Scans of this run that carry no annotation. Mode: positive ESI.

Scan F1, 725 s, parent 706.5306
m/z 135.1216 / 14%, 157.1228 / 25%, 200.1180 / 20%, 230.1624 / 15%, 311.2980 / 15%, 372.1914 / 14%, 552.3358 / 15%, 594.4114 / 22%, 703.5201 / 19%, 706.5349 / 100%

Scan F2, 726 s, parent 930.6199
m/z 87.0404 / 15%, 117.0917 / 15%, 186.1202 / 19%, 200.1166 / 32%, 233.1863 / 15%, 258.1660 / 16%, 436.2089 / 14%, 490.8187 / 13%, 928.9008 / 13%, 930.6210 / 100%

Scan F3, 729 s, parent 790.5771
m/z 225.1069 / 9%, 316.2257 / 11%, 348.1759 / 11%, 376.1698 / 10%, 506.3084 / 14%, 619.4622 / 11%, 731.5228 / 14%, 783.3264 / 10%, 787.0501 / 13%, 790.5709 / 100%

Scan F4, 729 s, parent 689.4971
m/z 360.2437 / 14%, 465.2510 / 27%, 577.3713 / 47%, 578.3630 / 17%, 582.3574 / 15%, 630.4750 / 15%, 670.4738 / 15%, 686.4250 / 21%, 686.5260 / 14%, 689.4977 / 100%

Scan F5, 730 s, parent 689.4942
m/z 216.9234 / 10%, 299.9763 / 7%, 427.1559 / 6%, 465.2420 / 18%, 550.5272 / 6%, 577.3720 / 12%, 578.3768 / 8%, 579.3856 / 7%, 687.5250 / 8%, 689.4938 / 100%

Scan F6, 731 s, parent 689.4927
m/z 284.2858 / 2%, 314.1313 / 2%, 465.2461 / 6%, 572.4379 / 3%, 577.3682 / 31%, 577.4430 / 4%, 578.3754 / 11%, 579.3817 / 4%, 686.4330 / 3%, 689.4908 / 100%

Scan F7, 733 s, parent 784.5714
m/z 109.1040 / 19%, 188.1004 / 16%, 200.1222 / 18%, 326.1728 / 17%, 334.1266 / 24%, 367.2121 / 25%, 394.2600 / 18%, 594.5208 / 19%, 780.3940 / 17%, 784.5668 / 100%

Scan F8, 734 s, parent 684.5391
m/z 149.0596 / 19%, 167.0673 / 15%, 195.0652 / 13%, 221.0429 / 32%, 226.9493 / 19%, 239.0543 / 100%, 240.0565 / 12%, 257.0655 / 20%, 295.1143 / 14%, 313.1267 / 17%

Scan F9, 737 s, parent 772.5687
m/z 198.0848 / 16%, 199.0015 / 12%, 265.0685 / 16%, 267.0849 / 28%, 391.2801 / 49%, 392.2836 / 12%, 424.2674 / 14%, 481.3293 / 14%, 585.9846 / 13%, 772.5723 / 100%

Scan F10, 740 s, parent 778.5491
m/z 265.0720 / 31%, 267.0814 / 29%, 274.1398 / 33%, 336.1400 / 36%, 341.1553 / 31%, 666.4172 / 29%, 774.5790 / 48%, 775.5502 / 49%, 776.5529 / 52%, 778.5459 / 100%

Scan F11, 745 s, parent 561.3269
m/z 157.0868 / 19%, 158.9636 / 20%, 226.9522 / 18%, 363.1813 / 21%, 399.2334 / 27%, 515.3144 / 28%, 520.2231 / 21%, 559.3777 / 81%, 559.5130 / 100%, 561.3265 / 50%

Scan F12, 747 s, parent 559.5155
m/z 135.0034 / 28%, 226.9467 / 26%, 298.0171 / 29%, 385.2565 / 21%, 434.9608 / 21%, 499.4809 / 25%, 544.0212 / 22%, 557.4342 / 27%, 557.5603 / 21%, 559.5231 / 100%

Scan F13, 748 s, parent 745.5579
m/z 86.0975 / 16%, 120.9657 / 15%, 135.0030 / 33%, 272.1160 / 15%, 293.0964 / 15%, 371.1551 / 21%, 633.4305 / 20%, 701.4402 / 17%, 743.5306 / 19%, 745.5553 / 100%

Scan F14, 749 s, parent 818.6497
m/z 206.1311 / 12%, 255.1519 / 12%, 306.1477 / 12%, 487.2451 / 12%, 562.8863 / 12%, 594.4034 / 15%, 611.4862 / 12%, 706.5281 / 28%, 816.5674 / 17%, 818.6496 / 100%

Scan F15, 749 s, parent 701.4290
m/z 226.9487 / 72%, 325.1989 / 37%, 338.9727 / 29%, 519.3657 / 91%, 643.4866 / 56%, 645.3709 / 51%, 646.3708 / 50%, 657.4077 / 37%, 698.4300 / 67%, 701.4232 / 100%

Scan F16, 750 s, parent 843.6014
m/z 145.0849 / 3%, 186.1225 / 3%, 299.0739 / 3%, 305.1477 / 4%, 312.1156 / 3%, 761.5991 / 6%, 775.7156 / 3%, 783.5800 / 13%, 784.5823 / 7%, 843.6021 / 100%

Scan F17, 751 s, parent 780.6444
m/z 290.1388 / 66%, 318.1349 / 40%, 336.1437 / 100%, 337.1502 / 38%, 391.2530 / 42%, 392.2055 / 43%, 392.2515 / 45%, 521.3956 / 80%, 522.3939 / 45%, 735.5798 / 44%

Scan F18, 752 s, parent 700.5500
m/z 226.9485 / 83%, 245.2285 / 25%, 323.0738 / 26%, 325.1980 / 47%, 465.0195 / 28%, 507.1334 / 27%, 680.4749 / 28%, 698.5344 / 25%, 698.9595 / 26%, 700.5441 / 100%

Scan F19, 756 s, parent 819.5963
m/z 89.0610 / 15%, 177.1199 / 14%, 243.9422 / 21%, 311.0613 / 13%, 314.0945 / 12%, 594.3991 / 20%, 815.4958 / 15%, 816.5899 / 27%, 817.5833 / 17%, 819.5947 / 100%

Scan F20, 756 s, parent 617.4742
m/z 158.9653 / 50%, 176.0648 / 41%, 243.9400 / 32%, 283.0468 / 31%, 287.0209 / 32%, 288.0102 / 39%, 615.1428 / 42%, 615.4599 / 69%, 615.5875 / 33%, 617.4744 / 100%

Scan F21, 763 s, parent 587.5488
m/z 82.9450 / 15%, 90.9810 / 17%, 161.8618 / 12%, 172.0453 / 14%, 218.9191 / 13%, 319.1885 / 13%, 385.1740 / 13%, 473.4054 / 13%, 522.9890 / 13%, 587.5490 / 100%

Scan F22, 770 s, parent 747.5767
m/z 158.9666 / 14%, 336.9463 / 14%, 466.7943 / 16%, 537.3793 / 17%, 633.4443 / 14%, 634.4368 / 21%, 635.4495 / 17%, 638.9413 / 14%, 745.5546 / 40%, 747.5763 / 100%

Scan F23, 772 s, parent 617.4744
m/z 175.0362 / 12%, 299.1897 / 13%, 503.3423 / 19%, 505.3552 / 14%, 506.3521 / 15%, 557.4564 / 13%, 573.3622 / 12%, 615.4549 / 12%, 615.5796 / 19%, 617.4750 / 100%

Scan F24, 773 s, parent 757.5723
m/z 242.2830 / 15%, 243.9395 / 11%, 279.1561 / 12%, 360.0258 / 11%, 371.2240 / 11%, 423.2225 / 12%, 517.3945 / 12%, 537.3955 / 18%, 714.4545 / 12%, 757.5611 / 100%

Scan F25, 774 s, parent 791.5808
m/z 130.1617 / 26%, 279.0913 / 31%, 321.0927 / 31%, 464.2518 / 27%, 538.4103 / 35%, 588.9949 / 24%, 607.4020 / 28%, 679.4506 / 27%, 789.5634 / 67%, 791.5836 / 100%

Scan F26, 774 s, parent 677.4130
m/z 286.1756 / 13%, 371.1688 / 14%, 450.6630 / 13%, 495.2631 / 18%, 538.4054 / 14%, 539.3948 / 13%, 563.4188 / 17%, 610.8862 / 13%, 625.2630 / 13%, 677.4089 / 100%

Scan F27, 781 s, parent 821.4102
m/z 203.1255 / 9%, 207.1344 / 6%, 319.2091 / 6%, 418.2806 / 7%, 685.4349 / 100%, 686.4404 / 42%, 687.4363 / 15%, 707.5356 / 10%, 818.6500 / 19%, 819.6475 / 13%

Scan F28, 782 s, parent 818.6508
m/z 156.1347 / 8%, 157.1715 / 11%, 158.0942 / 8%, 158.1749 / 8%, 685.4350 / 100%, 686.4381 / 29%, 706.5266 / 10%, 815.0838 / 11%, 816.0334 / 11%, 818.6473 / 30%

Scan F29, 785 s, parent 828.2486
m/z 124.0420 / 12%, 166.0376 / 100%, 167.0544 / 17%, 421.1833 / 12%, 545.3719 / 11%, 607.1802 / 15%, 685.1733 / 17%, 685.2584 / 14%, 701.1741 / 13%, 719.0283 / 13%

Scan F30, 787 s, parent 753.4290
m/z 90.0964 / 15%, 120.9665 / 15%, 551.3417 / 17%, 551.4136 / 16%, 607.3982 / 18%, 647.4243 / 16%, 663.4601 / 26%, 685.4401 / 100%, 686.4420 / 54%, 687.4482 / 19%

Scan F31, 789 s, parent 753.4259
m/z 88.1137 / 9%, 120.9649 / 7%, 146.9803 / 7%, 164.0083 / 9%, 226.9534 / 7%, 551.3257 / 8%, 607.3982 / 15%, 663.4552 / 14%, 685.4355 / 100%, 686.4428 / 41%

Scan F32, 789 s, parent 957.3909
m/z 125.1272 / 15%, 189.8970 / 15%, 226.9523 / 100%, 237.2520 / 13%, 289.2025 / 14%, 294.9391 / 37%, 427.8576 / 13%, 685.4473 / 34%, 685.5271 / 13%, 686.4433 / 21%

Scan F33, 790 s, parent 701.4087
m/z 95.0839 / 12%, 158.9618 / 18%, 226.9488 / 100%, 227.9576 / 21%, 294.9406 / 16%, 325.2684 / 12%, 430.9096 / 29%, 533.3585 / 11%, 685.4305 / 11%, 701.4074 / 30%

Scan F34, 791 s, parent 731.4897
m/z 90.9751 / 5%, 226.9503 / 10%, 388.8589 / 5%, 590.5250 / 5%, 591.5230 / 8%, 685.4352 / 16%, 686.4399 / 100%, 687.4409 / 85%, 688.4466 / 28%, 689.4495 / 7%

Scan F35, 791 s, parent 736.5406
m/z 120.9651 / 36%, 164.0064 / 46%, 184.0732 / 23%, 226.9509 / 100%, 362.9197 / 22%, 430.9182 / 22%, 575.5074 / 20%, 591.5443 / 23%, 597.4785 / 27%, 734.4718 / 39%

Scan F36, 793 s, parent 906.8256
m/z 226.9476 / 100%, 242.2830 / 99%, 243.2867 / 24%, 247.1668 / 48%, 248.1674 / 28%, 362.9252 / 47%, 430.9159 / 94%, 566.8787 / 22%, 607.3934 / 21%, 634.8671 / 21%

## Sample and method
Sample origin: Pseudomonas aeruginosa
Acquired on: maXis
Preparation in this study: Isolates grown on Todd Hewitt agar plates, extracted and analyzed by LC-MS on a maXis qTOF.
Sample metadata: medium: Todd Hewitt agar; material: clinical isolate from cystic fibrosis patient
Dataset: CF Strains Todd Hewitt Agar
Accession: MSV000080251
